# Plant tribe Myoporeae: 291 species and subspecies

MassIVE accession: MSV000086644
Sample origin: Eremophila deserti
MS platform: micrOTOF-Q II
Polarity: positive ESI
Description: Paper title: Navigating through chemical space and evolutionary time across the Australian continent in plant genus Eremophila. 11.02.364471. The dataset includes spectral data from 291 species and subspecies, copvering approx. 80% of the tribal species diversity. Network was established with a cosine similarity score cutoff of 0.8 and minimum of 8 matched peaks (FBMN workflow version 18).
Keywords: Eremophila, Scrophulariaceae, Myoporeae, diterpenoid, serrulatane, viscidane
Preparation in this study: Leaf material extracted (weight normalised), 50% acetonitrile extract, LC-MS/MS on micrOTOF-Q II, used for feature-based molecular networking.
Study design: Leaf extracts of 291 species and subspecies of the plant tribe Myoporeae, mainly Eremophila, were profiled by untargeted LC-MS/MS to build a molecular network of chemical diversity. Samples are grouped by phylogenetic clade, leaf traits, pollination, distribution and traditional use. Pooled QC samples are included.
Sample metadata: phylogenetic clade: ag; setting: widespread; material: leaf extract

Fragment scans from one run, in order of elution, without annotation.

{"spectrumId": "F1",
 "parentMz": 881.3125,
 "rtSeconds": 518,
 "MZ": [670.245, 669.256, 508.218, 507.212, 340.108, 339.109, 331.175, 178.066, 177.055, 169.124],
 "intensity": [78, 102, 142, 196, 108, 570, 140, 123, 999, 95]}

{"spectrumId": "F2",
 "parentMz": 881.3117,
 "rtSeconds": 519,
 "MZ": [670.275, 669.326, 669.270, 508.214, 507.222, 471.194, 339.103, 331.176, 178.055, 177.054],
 "intensity": [77, 73, 107, 77, 173, 73, 355, 119, 105, 999]}

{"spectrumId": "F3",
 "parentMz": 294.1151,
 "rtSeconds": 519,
 "MZ": [259.101, 241.096, 213.088, 195.079, 185.097, 163.077, 162.066, 161.058, 157.095, 97.028],
 "intensity": [111, 138, 240, 112, 108, 200, 87, 241, 107, 999]}

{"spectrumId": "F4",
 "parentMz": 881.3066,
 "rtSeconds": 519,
 "MZ": [669.266, 507.231, 489.236, 340.111, 339.105, 331.177, 295.163, 178.055, 177.055, 169.121],
 "intensity": [125, 134, 61, 48, 461, 185, 49, 121, 999, 117]}

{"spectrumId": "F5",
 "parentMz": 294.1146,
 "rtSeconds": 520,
 "MZ": [241.089, 213.096, 197.068, 185.095, 162.066, 161.059, 157.101, 105.071, 97.028, 69.035],
 "intensity": [173, 243, 95, 296, 183, 290, 111, 120, 999, 86]}

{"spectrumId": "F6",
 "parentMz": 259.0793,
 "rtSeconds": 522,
 "MZ": [185.096, 167.088, 143.084, 142.076, 134.072, 129.071, 105.075, 97.029, 81.071, 69.034],
 "intensity": [149, 99, 124, 184, 113, 100, 121, 999, 152, 99]}

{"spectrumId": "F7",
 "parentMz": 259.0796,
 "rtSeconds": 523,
 "MZ": [213.084, 195.073, 185.099, 157.103, 142.079, 115.056, 105.071, 97.029, 81.067, 69.033],
 "intensity": [126, 88, 298, 158, 144, 142, 217, 999, 104, 105]}

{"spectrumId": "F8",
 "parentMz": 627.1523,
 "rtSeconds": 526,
 "MZ": [395.200, 339.169, 339.102, 321.095, 290.076, 289.151, 289.062, 178.053, 177.055, 147.045],
 "intensity": [23, 47, 109, 58, 41, 22, 96, 103, 999, 23]}

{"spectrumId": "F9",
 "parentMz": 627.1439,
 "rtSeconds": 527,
 "MZ": [340.113, 339.106, 331.089, 321.096, 289.073, 217.171, 178.059, 177.132, 177.056, 163.052],
 "intensity": [73, 138, 47, 109, 203, 44, 95, 41, 999, 39]}

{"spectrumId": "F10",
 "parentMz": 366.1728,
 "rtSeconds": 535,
 "MZ": [229.119, 185.096, 157.104, 149.060, 121.064, 117.071, 105.068, 83.050, 81.070, 79.054],
 "intensity": [96, 128, 88, 124, 228, 89, 87, 162, 999, 162]}

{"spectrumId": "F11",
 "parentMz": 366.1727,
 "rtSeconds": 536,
 "MZ": [185.093, 183.115, 157.106, 149.069, 131.088, 121.069, 83.050, 82.071, 81.070, 79.055],
 "intensity": [180, 176, 83, 136, 94, 200, 212, 105, 999, 261]}

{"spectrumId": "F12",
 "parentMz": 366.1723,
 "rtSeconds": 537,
 "MZ": [211.112, 185.094, 167.086, 157.099, 149.066, 129.065, 121.066, 83.051, 81.070, 79.053],
 "intensity": [112, 201, 75, 136, 96, 141, 217, 110, 999, 254]}

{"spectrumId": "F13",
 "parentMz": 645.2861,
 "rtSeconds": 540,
 "MZ": [325.094, 310.097, 309.094, 292.096, 291.089, 178.060, 177.054, 167.035, 163.040, 97.026],
 "intensity": [107, 115, 269, 153, 609, 94, 999, 306, 188, 241]}

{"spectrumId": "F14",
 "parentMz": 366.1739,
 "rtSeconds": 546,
 "MZ": [211.113, 185.097, 157.100, 149.063, 121.069, 105.068, 103.052, 82.071, 81.069, 79.054],
 "intensity": [153, 151, 103, 199, 185, 89, 106, 135, 999, 141]}

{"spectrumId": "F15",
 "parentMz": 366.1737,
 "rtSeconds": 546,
 "MZ": [185.097, 183.117, 157.102, 149.061, 147.078, 121.064, 105.069, 103.057, 81.070, 79.053],
 "intensity": [111, 76, 106, 73, 73, 119, 67, 85, 999, 157]}

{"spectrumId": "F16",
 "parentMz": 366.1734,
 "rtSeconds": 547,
 "MZ": [229.120, 185.097, 157.104, 149.060, 129.069, 121.069, 103.057, 97.063, 81.070, 79.054],
 "intensity": [98, 221, 115, 86, 107, 184, 112, 90, 999, 121]}

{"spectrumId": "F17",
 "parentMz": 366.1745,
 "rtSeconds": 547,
 "MZ": [211.115, 185.097, 183.121, 157.104, 149.060, 121.066, 103.055, 82.073, 81.069, 79.054],
 "intensity": [112, 178, 100, 97, 165, 246, 212, 140, 999, 199]}

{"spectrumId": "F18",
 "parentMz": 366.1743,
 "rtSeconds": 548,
 "MZ": [211.113, 185.099, 149.060, 147.088, 121.064, 103.056, 91.054, 83.047, 81.070, 79.054],
 "intensity": [109, 304, 215, 91, 228, 114, 188, 121, 999, 151]}

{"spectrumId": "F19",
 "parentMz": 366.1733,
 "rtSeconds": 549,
 "MZ": [229.128, 201.125, 185.098, 183.109, 121.065, 103.056, 99.081, 82.072, 81.070, 79.054],
 "intensity": [98, 81, 199, 125, 279, 120, 74, 109, 999, 197]}

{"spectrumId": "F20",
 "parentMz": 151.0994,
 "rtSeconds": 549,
 "MZ": [106.072, 105.070, 95.085, 95.051, 93.071, 91.054, 81.070, 79.054, 77.038, 67.054],
 "intensity": [156, 579, 139, 193, 339, 999, 717, 596, 270, 315]}

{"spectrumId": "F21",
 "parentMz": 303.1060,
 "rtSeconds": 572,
 "MZ": [261.114, 243.104, 225.092, 197.096, 179.086, 171.116, 171.083, 169.102, 141.070, 117.069],
 "intensity": [453, 476, 384, 999, 448, 501, 538, 828, 385, 402]}

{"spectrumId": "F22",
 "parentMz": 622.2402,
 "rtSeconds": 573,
 "MZ": [321.169, 320.151, 305.124, 304.289, 304.127, 303.122, 271.121],
 "intensity": [47, 170, 45, 36, 293, 999, 33]}

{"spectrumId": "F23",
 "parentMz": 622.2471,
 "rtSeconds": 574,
 "MZ": [321.165, 320.155, 305.135, 304.130, 303.254, 303.122],
 "intensity": [40, 147, 54, 194, 33, 999]}

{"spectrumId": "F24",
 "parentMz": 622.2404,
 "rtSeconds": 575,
 "MZ": [388.105, 320.150, 312.137, 304.130, 303.124, 261.137, 243.113],
 "intensity": [26, 146, 26, 115, 999, 39, 30]}

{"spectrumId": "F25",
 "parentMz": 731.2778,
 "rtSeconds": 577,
 "MZ": [557.152, 425.126, 309.097, 292.096, 291.087, 178.060, 177.055, 168.036, 167.034, 97.030],
 "intensity": [87, 107, 301, 153, 673, 99, 999, 126, 468, 144]}

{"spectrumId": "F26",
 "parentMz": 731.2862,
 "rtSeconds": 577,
 "MZ": [557.149, 425.098, 309.095, 292.094, 291.087, 231.045, 178.056, 177.058, 167.034, 97.029],
 "intensity": [99, 137, 502, 98, 745, 97, 146, 999, 682, 180]}

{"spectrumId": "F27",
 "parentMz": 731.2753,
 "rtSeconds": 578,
 "MZ": [425.110, 310.112, 309.096, 292.091, 291.084, 178.058, 177.055, 168.067, 167.035, 97.027],
 "intensity": [71, 77, 391, 123, 999, 97, 809, 69, 411, 182]}

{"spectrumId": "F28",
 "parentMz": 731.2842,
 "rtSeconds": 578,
 "MZ": [425.108, 309.104, 292.089, 291.179, 291.084, 245.077, 178.053, 177.055, 167.034, 97.030],
 "intensity": [103, 229, 141, 81, 623, 90, 77, 999, 534, 222]}

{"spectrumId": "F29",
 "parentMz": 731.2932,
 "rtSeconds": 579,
 "MZ": [557.153, 425.122, 351.210, 309.099, 291.089, 245.084, 178.061, 177.054, 167.036, 97.030],
 "intensity": [159, 134, 90, 485, 929, 145, 115, 999, 800, 172]}

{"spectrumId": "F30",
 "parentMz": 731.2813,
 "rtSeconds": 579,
 "MZ": [557.161, 425.085, 351.218, 309.097, 292.092, 291.087, 178.055, 177.055, 167.033, 97.028],
 "intensity": [86, 93, 114, 292, 92, 642, 94, 999, 483, 140]}

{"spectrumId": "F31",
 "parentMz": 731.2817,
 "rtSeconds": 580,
 "MZ": [557.137, 425.112, 351.210, 310.101, 309.098, 291.086, 178.066, 177.054, 167.035, 97.029],
 "intensity": [86, 87, 96, 114, 246, 691, 89, 999, 505, 190]}

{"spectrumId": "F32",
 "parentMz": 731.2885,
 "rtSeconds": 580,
 "MZ": [557.142, 425.109, 310.098, 309.099, 292.096, 291.089, 178.060, 177.055, 167.034, 97.029],
 "intensity": [114, 103, 139, 557, 149, 652, 101, 999, 685, 176]}

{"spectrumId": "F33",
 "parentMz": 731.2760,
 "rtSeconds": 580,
 "MZ": [557.146, 425.109, 351.216, 309.098, 292.097, 291.087, 178.058, 177.055, 167.035, 97.028],
 "intensity": [117, 99, 109, 429, 116, 690, 139, 999, 565, 253]}

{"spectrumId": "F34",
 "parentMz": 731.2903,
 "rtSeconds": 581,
 "MZ": [557.151, 425.107, 310.102, 309.096, 292.095, 291.086, 178.061, 177.057, 167.034, 97.030],
 "intensity": [154, 105, 178, 534, 129, 938, 123, 999, 789, 307]}

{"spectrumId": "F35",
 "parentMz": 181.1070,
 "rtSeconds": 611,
 "MZ": [135.118, 121.101, 121.067, 107.086, 105.070, 95.086, 93.070, 91.054, 81.070, 79.054],
 "intensity": [547, 463, 251, 999, 259, 333, 821, 343, 246, 396]}

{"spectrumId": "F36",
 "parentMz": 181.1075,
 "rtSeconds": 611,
 "MZ": [163.114, 135.118, 121.101, 107.086, 105.069, 95.085, 93.071, 91.055, 81.069, 79.055],
 "intensity": [440, 546, 535, 999, 406, 523, 858, 382, 370, 352]}

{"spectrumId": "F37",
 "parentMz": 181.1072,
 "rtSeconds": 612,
 "MZ": [163.109, 135.120, 121.102, 121.068, 107.087, 105.070, 95.086, 93.071, 91.055, 79.054],
 "intensity": [362, 702, 551, 263, 999, 308, 410, 997, 413, 295]}

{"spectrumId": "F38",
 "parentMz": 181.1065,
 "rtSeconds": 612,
 "MZ": [163.111, 135.117, 121.103, 121.063, 107.086, 105.071, 95.086, 93.071, 91.053, 79.054],
 "intensity": [327, 666, 559, 254, 999, 336, 571, 938, 302, 480]}

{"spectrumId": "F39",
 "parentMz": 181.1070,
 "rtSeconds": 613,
 "MZ": [163.111, 135.118, 121.102, 107.086, 105.069, 95.085, 93.071, 91.054, 81.069, 79.055],
 "intensity": [173, 504, 304, 999, 458, 426, 795, 290, 179, 282]}

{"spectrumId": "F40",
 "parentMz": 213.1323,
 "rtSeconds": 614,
 "MZ": [135.120, 123.116, 107.085, 95.086, 93.071, 91.056, 81.069, 79.054, 77.036, 67.054],
 "intensity": [131, 77, 348, 999, 405, 85, 100, 76, 85, 155]}

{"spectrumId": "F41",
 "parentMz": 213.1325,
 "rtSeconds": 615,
 "MZ": [135.118, 123.119, 108.084, 107.086, 95.086, 93.071, 91.056, 81.070, 79.053, 67.054],
 "intensity": [206, 54, 63, 448, 999, 506, 132, 103, 70, 130]}

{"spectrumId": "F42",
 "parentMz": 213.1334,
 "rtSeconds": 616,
 "MZ": [135.117, 109.098, 107.085, 96.092, 95.086, 93.071, 91.058, 81.070, 79.052, 67.055],
 "intensity": [208, 87, 372, 75, 999, 418, 80, 109, 94, 170]}

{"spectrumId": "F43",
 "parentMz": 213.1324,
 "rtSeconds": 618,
 "MZ": [135.116, 109.103, 107.086, 96.091, 95.087, 93.070, 91.056, 81.072, 79.054, 67.053],
 "intensity": [150, 86, 453, 115, 999, 303, 157, 116, 91, 129]}

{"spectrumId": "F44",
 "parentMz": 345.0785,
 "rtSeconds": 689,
 "MZ": [331.073, 330.075, 329.071, 315.053, 299.062, 287.062, 215.059],
 "intensity": [238, 999, 46, 133, 43, 107, 42]}

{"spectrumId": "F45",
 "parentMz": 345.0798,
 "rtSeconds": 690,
 "MZ": [332.088, 331.168, 331.081, 330.075, 329.060, 316.045, 315.058, 287.053, 145.023, 95.060],
 "intensity": [46, 60, 106, 999, 90, 68, 183, 70, 44, 52]}

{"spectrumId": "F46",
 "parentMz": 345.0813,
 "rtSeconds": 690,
 "MZ": [332.068, 331.088, 330.075, 329.102, 315.044, 287.063, 241.075, 219.140, 153.025, 93.070],
 "intensity": [82, 96, 999, 36, 183, 83, 37, 33, 39, 33]}

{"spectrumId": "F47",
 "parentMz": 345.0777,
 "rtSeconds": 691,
 "MZ": [332.077, 331.076, 330.075, 315.051, 296.081, 287.053, 284.078, 185.118, 185.088, 99.987],
 "intensity": [45, 241, 999, 212, 50, 66, 70, 47, 50, 53]}

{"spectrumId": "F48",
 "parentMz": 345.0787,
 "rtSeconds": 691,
 "MZ": [332.076, 331.077, 330.074, 329.066, 316.052, 315.054, 287.053, 269.040, 181.042],
 "intensity": [38, 206, 999, 64, 38, 187, 81, 41, 44]}

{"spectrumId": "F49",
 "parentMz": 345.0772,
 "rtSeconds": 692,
 "MZ": [332.007, 331.199, 331.085, 330.076, 329.068, 315.062, 287.051, 149.166, 109.073],
 "intensity": [51, 47, 168, 999, 58, 136, 105, 62, 58]}

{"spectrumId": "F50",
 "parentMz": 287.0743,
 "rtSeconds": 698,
 "MZ": [245.070, 189.058, 168.043, 167.036, 149.057, 147.044, 123.041, 119.074, 119.050, 91.055],
 "intensity": [40, 38, 118, 861, 41, 999, 63, 51, 48, 40]}

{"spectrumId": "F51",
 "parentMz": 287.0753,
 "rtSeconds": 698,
 "MZ": [168.037, 167.034, 148.049, 147.046, 123.044, 120.058, 119.052, 111.042, 107.049],
 "intensity": [82, 999, 57, 638, 42, 30, 111, 42, 52]}

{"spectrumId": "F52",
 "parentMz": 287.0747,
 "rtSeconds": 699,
 "MZ": [246.089, 168.040, 167.035, 150.985, 148.049, 147.045, 123.048, 119.049, 108.072, 67.016],
 "intensity": [31, 126, 999, 33, 119, 538, 45, 183, 31, 37]}

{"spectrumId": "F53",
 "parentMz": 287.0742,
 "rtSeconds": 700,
 "MZ": [181.053, 168.040, 167.033, 148.046, 147.044, 123.067, 121.116, 119.049, 107.048, 91.052],
 "intensity": [31, 88, 999, 43, 728, 37, 31, 175, 75, 69]}

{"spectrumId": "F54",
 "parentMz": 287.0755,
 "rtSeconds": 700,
 "MZ": [189.054, 168.040, 167.035, 148.049, 147.045, 143.097, 123.043, 120.051, 119.049, 91.053],
 "intensity": [37, 94, 999, 52, 538, 35, 69, 32, 63, 55]}

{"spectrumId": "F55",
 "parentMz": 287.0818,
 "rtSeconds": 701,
 "MZ": [287.083, 210.102, 168.041, 167.034, 165.055, 148.045, 147.043, 121.024, 119.051, 95.051],
 "intensity": [138, 62, 80, 999, 67, 71, 618, 62, 149, 48]}

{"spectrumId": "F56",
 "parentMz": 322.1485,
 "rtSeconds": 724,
 "MZ": [245.117, 199.112, 148.088, 147.079, 135.079, 134.068, 133.066, 131.084, 105.071, 81.032],
 "intensity": [221, 197, 101, 357, 101, 101, 999, 127, 187, 176]}

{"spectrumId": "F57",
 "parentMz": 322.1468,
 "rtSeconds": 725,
 "MZ": [245.121, 199.112, 159.079, 148.086, 147.082, 134.069, 133.065, 129.071, 105.070, 81.034],
 "intensity": [166, 103, 80, 130, 486, 105, 999, 83, 279, 73]}

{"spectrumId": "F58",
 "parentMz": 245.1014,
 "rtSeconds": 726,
 "MZ": [147.079, 146.073, 133.065, 131.087, 129.071, 119.084, 117.069, 105.070, 91.055, 81.034],
 "intensity": [379, 351, 668, 260, 339, 408, 274, 999, 247, 268]}

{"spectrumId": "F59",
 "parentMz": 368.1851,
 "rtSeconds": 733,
 "MZ": [213.127, 195.123, 185.134, 149.096, 145.102, 143.069, 131.086, 83.049, 81.074, 81.033],
 "intensity": [240, 91, 140, 155, 113, 147, 116, 999, 86, 181]}

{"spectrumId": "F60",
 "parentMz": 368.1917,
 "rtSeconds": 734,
 "MZ": [213.128, 185.134, 171.085, 149.099, 145.102, 133.068, 132.097, 131.084, 83.049, 81.032],
 "intensity": [293, 79, 99, 120, 92, 112, 109, 136, 999, 141]}
